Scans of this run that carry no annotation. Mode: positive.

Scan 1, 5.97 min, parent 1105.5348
229.1151	36
229.1508	88
230.1507	44
245.1114	73
344.1884	46
455.2386	33
473.2755	42
557.2823	35
583.3388	55
648.3337	41
926.4922	41
927.5270	36
1084.5256	41
1084.5717	70
1085.5409	96
1086.4958	61
1086.5596	39
1105.5387	999

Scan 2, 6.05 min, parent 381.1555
91.0041	62
105.0346	999
106.0269	78
146.0403	53
147.0569	65
154.1240	87
159.0525	80
163.0638	130
175.0580	65
186.1016	117
194.1363	55
231.1275	124
232.1282	103
238.0986	88
256.0854	53
266.1267	98
297.1359	150
325.1397	52

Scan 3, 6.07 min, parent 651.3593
116.0696	204
183.1505	732
184.1261	45
184.1563	59
211.1459	727
212.1537	72
213.0796	427
229.1557	184
231.0878	439
244.1358	60
296.0941	53
298.1675	999
299.1726	290
326.1660	635
326.2061	198
327.1714	55
423.2193	67
536.3030	53

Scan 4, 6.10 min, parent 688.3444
116.0713	60
183.1488	607
184.1517	52
211.1451	496
212.1489	86
229.1559	107
250.0617	134
268.0724	248
279.0890	31
326.2094	220
327.2066	47
335.1515	999
336.1548	222
363.1471	651
364.1504	150
460.1995	158
461.2040	39

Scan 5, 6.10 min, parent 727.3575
116.0704	101
183.1503	434
211.1442	452
212.1543	39
229.1576	72
261.0764	32
289.0733	35
307.0796	45
326.2093	217
327.2124	67
374.1621	999
375.1648	247
376.1671	53
402.1570	503
403.1586	138
499.2081	87
500.2121	45
612.2977	34

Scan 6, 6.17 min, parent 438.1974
105.0707	128
107.0785	118
131.0844	104
149.0169	137
152.1504	104
157.1324	125
179.0876	100
185.0513	116
205.0683	113
249.1632	98
287.2189	118
300.9871	113
303.1278	327
304.1232	193
308.1036	113
352.1809	136
391.1768	99
438.2022	999

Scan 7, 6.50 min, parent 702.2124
167.0555	71
223.0630	471
225.0463	121
266.9992	145
281.0509	270
285.0109	146
299.0620	340
341.0192	278
343.0193	99
355.0691	999
356.0709	315
357.0659	200
359.0307	204
371.1004	171
372.1039	118
429.0914	208
430.0854	78
431.0884	77

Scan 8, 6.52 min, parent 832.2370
147.0645	83
149.0480	75
167.0553	89
221.0876	235
225.0432	101
239.0945	246
281.0502	290
282.0518	117
285.0107	75
299.0614	328
341.0174	102
342.0174	86
355.0701	999
356.0724	230
357.0685	118
415.0369	126
416.0317	118
429.0876	114

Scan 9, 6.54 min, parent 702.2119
207.0329	83
223.0633	464
225.0431	237
267.0023	106
281.0530	232
285.0116	194
297.0806	99
299.0625	341
341.0209	202
342.0178	109
355.0688	999
356.0710	342
357.0730	190
359.0294	244
371.1047	220
373.0945	86
429.0903	174
430.0929	74

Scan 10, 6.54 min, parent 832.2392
149.0452	191
167.0549	88
221.0823	376
225.0435	151
239.0938	246
267.0039	143
281.0479	273
282.0513	98
299.0616	339
300.0617	127
341.0168	123
355.0703	999
356.0686	292
357.0701	176
359.0280	276
415.0366	218
429.0880	217
489.0558	96

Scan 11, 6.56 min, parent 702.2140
149.0466	105
223.0633	436
225.0423	199
266.9971	233
281.0526	267
282.0518	111
285.0109	291
299.0648	386
300.0647	142
341.0173	323
355.0689	999
356.0713	495
357.0658	202
359.0277	365
371.1008	283
429.0923	219
430.0878	113
445.1312	103

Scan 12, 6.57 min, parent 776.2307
223.0656	282
225.0432	159
266.9991	186
281.0500	299
285.0078	212
297.0848	126
299.0617	355
300.0631	136
341.0168	235
342.0161	122
355.0706	999
356.0711	411
357.0679	172
359.0285	339
371.1033	296
429.0889	244
430.0892	133
445.1197	153

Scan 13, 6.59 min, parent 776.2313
149.0448	141
223.0636	379
225.0463	127
267.0012	142
281.0503	237
282.0555	100
285.0108	170
299.0611	421
300.0645	136
341.0178	251
355.0709	999
356.0719	380
357.0713	161
359.0276	220
360.0281	100
371.1008	269
372.1004	128
429.0928	252

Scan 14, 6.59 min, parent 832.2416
147.0637	87
149.0473	112
167.0553	109
221.0824	316
222.0894	110
225.0437	205
239.0954	284
266.9934	91
281.0513	280
299.0611	491
300.0655	126
341.0175	175
355.0699	999
356.0714	474
357.0680	173
359.0298	189
415.0373	280
429.0876	160

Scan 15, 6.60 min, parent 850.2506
223.0624	302
281.0544	257
285.0117	185
286.0169	75
299.0616	297
341.0234	74
342.0216	101
355.0700	999
356.0679	379
357.0646	219
358.0710	122
359.0309	169
360.0240	115
371.1024	492
372.0975	148
429.0907	335
430.0862	155
445.1153	108

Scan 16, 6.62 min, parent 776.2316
223.0631	437
224.0650	129
225.0397	139
281.0506	274
285.0088	169
297.0832	191
299.0601	555
300.0587	132
301.0624	123
341.0188	392
355.0682	999
356.0742	360
357.0671	315
359.0241	238
371.1014	490
372.0985	127
429.0883	166
430.0952	134

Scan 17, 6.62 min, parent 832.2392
149.0439	125
167.0552	145
221.0860	320
225.0408	120
239.0961	295
267.0007	80
281.0531	364
285.0124	93
295.1035	79
299.0629	495
341.0139	124
355.0720	999
356.0724	391
357.0710	223
359.0285	157
400.9837	94
415.0365	153
429.0941	145

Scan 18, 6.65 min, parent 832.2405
147.0653	72
149.0441	123
221.0851	234
222.0851	86
225.0429	96
239.0965	291
240.0934	92
281.0522	273
299.0630	378
300.0654	87
341.0191	128
355.0709	999
356.0694	231
357.0687	163
359.0287	119
415.0345	96
429.0899	91
430.0866	73

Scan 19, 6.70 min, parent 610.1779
149.0466	123
221.0847	252
225.0390	146
239.0944	363
267.0007	217
281.0538	238
282.2834	144
285.0093	318
286.0078	106
287.0203	113
299.0596	302
300.0588	138
355.0693	999
356.0672	360
357.0703	276
400.9897	169
415.0367	200
418.9951	135

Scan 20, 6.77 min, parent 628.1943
207.0325	120
223.0638	479
225.0430	221
267.0006	213
281.0512	236
285.0121	281
297.0800	72
299.0649	364
300.0644	90
341.0221	138
342.0168	62
355.0694	999
356.0702	444
357.0674	171
359.0305	174
371.1012	179
372.1017	67
429.0883	97

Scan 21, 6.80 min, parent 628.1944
207.0327	107
223.0645	613
224.0632	110
225.0446	300
266.9996	352
281.0529	366
282.0546	89
285.0103	349
286.0113	95
287.0085	78
299.0627	410
300.0628	139
341.0188	173
355.0715	999
356.0717	362
357.0699	206
359.0305	171
371.1011	196

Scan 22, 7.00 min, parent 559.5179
135.0043	60
158.9644	44
162.9324	51
165.9254	46
176.0680	55
182.8978	48
216.9203	62
226.9496	108
229.1527	44
244.8416	55
308.0127	53
495.7378	44
557.7006	55
559.5201	999

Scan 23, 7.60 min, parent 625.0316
393.9694	31
455.9872	30
475.9928	32
477.9882	46
540.0056	131
541.0119	33
558.0120	35
622.0283	999
623.0310	298

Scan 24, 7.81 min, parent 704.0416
264.0294	62
322.8767	71
333.9723	55
381.0089	81
384.9753	58
602.0042	65
602.0763	60
644.0125	999
645.0147	346
646.0360	89

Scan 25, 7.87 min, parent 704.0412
176.0657	51
237.1386	55
424.8661	49
433.9384	61
440.8055	58
520.0435	50
608.7764	53
622.0344	97
631.3238	56
644.0103	999
645.0142	418
646.0104	142

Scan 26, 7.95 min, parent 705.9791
84.9588	50
143.1199	46
323.2219	42
407.8224	53
428.7751	42
436.0312	45
497.9508	43
509.2015	60
513.9395	43
540.3544	45
602.0237	137
622.0162	58
639.9708	46
644.0136	999
645.0151	196
685.9885	55
686.9746	51
705.9738	112

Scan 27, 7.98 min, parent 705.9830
140.0671	41
387.0529	39
394.0258	39
429.0817	39
441.0913	42
582.0051	40
602.0108	152
611.9935	48
622.0351	71
644.0101	999
645.0176	125

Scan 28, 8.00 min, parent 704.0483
164.9097	42
278.8881	47
316.0036	42
396.7668	48
409.8430	56
446.0015	61
466.7498	42
479.9078	46
485.9506	42
523.6175	53
573.2925	50
602.0241	86
603.0367	56
644.0074	999
645.0200	307
646.0267	57
677.9568	43
685.9642	66

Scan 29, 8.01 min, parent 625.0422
393.9708	30
477.9902	48
540.0077	136
558.0185	37
622.0289	999
623.0329	329

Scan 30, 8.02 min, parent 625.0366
477.9888	59
540.0060	118
558.0175	45
622.0291	999
623.0327	320

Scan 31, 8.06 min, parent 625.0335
475.9948	35
477.9902	57
540.0073	122
541.0101	34
558.0169	43
622.0296	999
623.0330	293

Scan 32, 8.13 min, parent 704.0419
158.9608	48
210.1551	60
254.9607	47
340.8578	46
344.1553	58
472.9036	50
602.0181	79
602.7474	54
644.0088	999
645.0085	316
646.0090	76

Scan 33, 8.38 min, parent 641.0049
112.0362	214
126.0499	270
210.0411	212
315.9229	227
374.8732	207
540.0021	212
602.0278	999
603.0195	267

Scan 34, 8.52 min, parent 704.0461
171.0826	44
272.8514	42
274.9759	69
316.7829	50
337.7805	42
392.9371	44
442.8716	39
462.9767	63
602.0287	87
643.9060	62
644.0084	999
644.9720	59
645.0165	251
646.0166	53
679.0120	43
685.9489	47

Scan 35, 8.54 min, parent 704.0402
178.0517	37
394.0349	39
437.7613	50
443.9581	54
473.1874	42
493.1123	45
546.8212	39
551.7131	38
602.0298	71
603.0345	36
644.0135	999
645.0116	153

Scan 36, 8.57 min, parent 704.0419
84.0803	94
413.8889	63
432.9580	68
449.9021	49
476.1773	59
541.9702	71
542.8132	56
602.0214	115
606.1666	53
644.0115	999
645.0121	200

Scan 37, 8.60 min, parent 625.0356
393.9690	35
475.9940	30
477.9901	56
540.0043	131
541.0104	33
558.0164	40
622.0286	999
623.0312	315

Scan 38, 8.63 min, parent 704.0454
314.9183	36
392.8868	37
442.8567	33
456.4213	32
486.0308	33
491.1298	35
602.0154	48
641.8119	31
644.0094	999
645.0137	159

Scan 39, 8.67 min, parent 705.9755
292.8386	35
294.9449	34
378.1200	34
446.9238	33
471.2169	47
510.8926	40
582.0181	40
602.0298	75
618.9479	35
622.0433	71
623.0420	68
644.0092	999
644.1671	45
645.0234	102
646.0179	35
657.9743	34
705.9670	149

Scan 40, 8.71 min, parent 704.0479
132.9865	47
176.8148	48
192.8475	40
256.0151	48
306.8685	45
394.8940	55
483.9240	43
487.8236	40
542.7549	43
602.0123	97
622.0272	68
644.0095	999
644.1248	64
645.0271	169
685.9683	141

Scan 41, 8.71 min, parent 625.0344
393.9713	34
475.9926	32
477.9890	42
540.0074	127
541.0098	35
558.0167	40
622.0283	999
623.0318	328

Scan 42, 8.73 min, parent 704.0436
80.9517	62
84.9631	50
280.8858	56
294.8215	51
363.9628	41
394.0322	56
414.9398	41
438.0549	42
573.7850	51
602.0118	124
623.9089	40
643.9515	57
644.0147	999
645.0206	150
661.3214	42
686.0025	47

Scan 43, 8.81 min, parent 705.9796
87.0981	47
225.9720	41
313.0785	58
370.8328	44
410.8474	43
414.8681	40
439.0746	41
454.8045	42
498.8101	38
540.0182	45
546.8814	38
582.0245	81
602.0046	56
644.0090	999
645.0111	215
646.0215	75
685.9811	58
705.9843	178

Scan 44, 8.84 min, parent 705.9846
84.0814	53
384.8264	43
397.8665	47
430.8844	47
486.7437	43
538.0189	41
540.0446	44
549.8779	44
579.9194	42
602.0055	73
622.0341	66
644.0081	999
645.0056	162
685.9883	44
705.9769	170

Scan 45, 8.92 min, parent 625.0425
477.9915	44
540.0060	143
558.0184	41
622.0287	999
623.0317	304

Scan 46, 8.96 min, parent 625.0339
475.9920	32
477.9916	48
540.0052	126
558.0153	40
622.0287	999
623.0324	300

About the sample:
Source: Staphylococcus aureus
Instrument: impact
Strain: TCH1516
Method: positive polarity, MS2
Medium: CA-MHB
Time: 3.0 h
Data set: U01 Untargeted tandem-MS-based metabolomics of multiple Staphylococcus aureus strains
